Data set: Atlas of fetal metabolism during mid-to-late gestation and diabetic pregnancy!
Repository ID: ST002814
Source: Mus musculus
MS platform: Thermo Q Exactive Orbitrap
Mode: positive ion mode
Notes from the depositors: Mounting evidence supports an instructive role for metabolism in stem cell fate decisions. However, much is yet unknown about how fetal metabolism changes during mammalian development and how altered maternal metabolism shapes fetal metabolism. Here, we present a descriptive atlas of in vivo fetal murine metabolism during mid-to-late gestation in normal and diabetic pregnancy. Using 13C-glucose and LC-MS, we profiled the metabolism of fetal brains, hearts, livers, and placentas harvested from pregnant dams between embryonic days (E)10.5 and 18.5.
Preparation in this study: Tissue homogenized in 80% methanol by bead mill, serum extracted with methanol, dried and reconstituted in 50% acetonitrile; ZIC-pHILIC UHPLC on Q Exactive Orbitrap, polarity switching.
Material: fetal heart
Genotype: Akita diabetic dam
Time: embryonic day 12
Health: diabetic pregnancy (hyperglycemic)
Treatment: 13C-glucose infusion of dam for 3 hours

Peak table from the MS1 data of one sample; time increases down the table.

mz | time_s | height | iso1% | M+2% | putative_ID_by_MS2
286.2368 | 98 | 7.1e5 | - | - |
121.0639 | 98 | 6.9e5 | - | - |
563.1885 | 98 | 6.4e5 | - | - |
282.3170 | 98 | 6.0e5 | - | - |
730.4192 | 98 | 4.8e5 | - | - |
358.3671 | 98 | 4.7e5 | - | - |
118.0652 | 98 | 4.7e5 | - | - |
71.0853 | 98 | 4.6e5 | - | - |
304.1747 | 98 | 4.2e5 | - | - |
279.1588 | 98 | 4.2e5 | - | - |
105.0691 | 98 | 4.1e5 | - | - |
279.2314 | 98 | 4.0e5 | - | - |
153.0908 | 98 | 4.0e5 | - | - |
254.2474 | 98 | 3.9e5 | - | - |
295.2261 | 98 | 3.8e5 | - | - |
272.2578 | 98 | 3.7e5 | - | - |
563.6353 | 98 | 3.7e5 | - | - |
226.2163 | 98 | 3.3e5 | - | - |
901.5670 | 98 | 3.1e5 | - | - |
563.3722 | 98 | 3.0e5 | - | - |
481.3729 | 98 | 2.8e5 | - | - |
81.0695 | 98 | 2.6e5 | - | - |
805.5550 | 98 | 2.5e5 | - | - |
141.1366 | 98 | 2.4e5 | - | - |
269.2475 | 98 | 2.3e5 | - | - |
447.3471 | 98 | 2.1e5 | - | - |
278.2475 | 100 | 1.3e7 | 17 | - |
296.2577 | 100 | 1.2e7 | 20 | - |
316.3203 | 100 | 1.1e7 | 21 | - | C19H42NO2+
316.2839 | 100 | 7.3e6 | 25 | - |
294.2421 | 100 | 5.1e6 | 18 | - |
243.1825 | 100 | 4.3e6 | 31 | - |
228.2318 | 100 | 2.9e6 | 18 | - |
509.5030 | 100 | 2.8e6 | 33 | - |
282.2234 | 100 | 2.6e6 | 27 | - |
403.1744 | 100 | 2.1e6 | - | - |
310.2369 | 100 | 2.1e6 | 19 | - |
326.2528 | 100 | 1.5e6 | - | - |
282.4018 | 100 | 1.5e6 | - | - |
292.2264 | 100 | 1.5e6 | 28 | - |
